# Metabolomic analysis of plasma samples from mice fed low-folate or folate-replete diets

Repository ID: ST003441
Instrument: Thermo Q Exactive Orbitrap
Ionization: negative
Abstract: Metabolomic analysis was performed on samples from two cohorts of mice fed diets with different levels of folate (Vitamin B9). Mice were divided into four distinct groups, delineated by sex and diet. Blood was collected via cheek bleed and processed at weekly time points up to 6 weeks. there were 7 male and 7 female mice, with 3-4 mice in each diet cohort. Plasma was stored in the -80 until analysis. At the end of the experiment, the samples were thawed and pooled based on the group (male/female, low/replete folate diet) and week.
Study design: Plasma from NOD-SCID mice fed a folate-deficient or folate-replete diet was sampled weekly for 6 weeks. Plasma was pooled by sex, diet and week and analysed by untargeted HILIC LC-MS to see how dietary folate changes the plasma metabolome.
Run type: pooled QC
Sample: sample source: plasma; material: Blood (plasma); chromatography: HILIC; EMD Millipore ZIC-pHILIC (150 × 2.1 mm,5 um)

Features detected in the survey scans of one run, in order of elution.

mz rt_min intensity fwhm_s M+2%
154.088 6.21 5.7e4 54 -
157.014 6.21 5.4e4 19 -
343.065 6.21 3.9e4 19 -
328.156 6.21 3.8e4 8 -
134.049 6.23 2.3e5 5 -
178.073 6.23 1.2e5 13 -
169.018 6.23 1.1e5 15 -
154.063 6.23 8.4e4 18 -
169.124 6.23 4.2e4 154 -
448.029 6.23 4.1e4 23 -
231.099 6.25 6.5e4 13 -
206.972 6.25 5.1e4 13 -
141.092 6.25 5.0e4 158 -
267.089 6.25 4.7e4 14 -
88.041 6.25 3.7e4 20 -
144.067 6.27 9.8e4 18 -
128.030 6.27 8.3e4 16 -
201.089 6.27 5.8e4 25 -
133.051 6.27 4.5e4 19 -
135.971 6.27 4.4e4 18 -
324.006 6.27 4.3e4 8 -
323.010 6.27 4.1e4 27 -
215.838 6.29 2.3e5 14 -
224.804 6.29 1.7e5 14 -
418.099 6.29 7.1e4 12 -
299.069 6.29 6.6e4 13 -
217.053 6.29 5.5e4 12 -
281.151 6.29 5.1e4 32 -
247.064 6.29 4.0e4 13 -
297.769 6.29 3.9e4 7 -
243.136 6.29 3.8e4 36 -
396.117 6.31 1.8e5 12 -
226.802 6.31 1.3e5 13 -
493.146 6.31 1.2e5 13 -
217.836 6.31 1.1e5 14 -
320.162 6.31 9.6e4 14 -
170.083 6.31 4.7e4 130 -
347.147 6.31 3.7e4 18 -
175.062 6.31 3.7e4 61 -
190.010 6.31 3.6e4 16 -
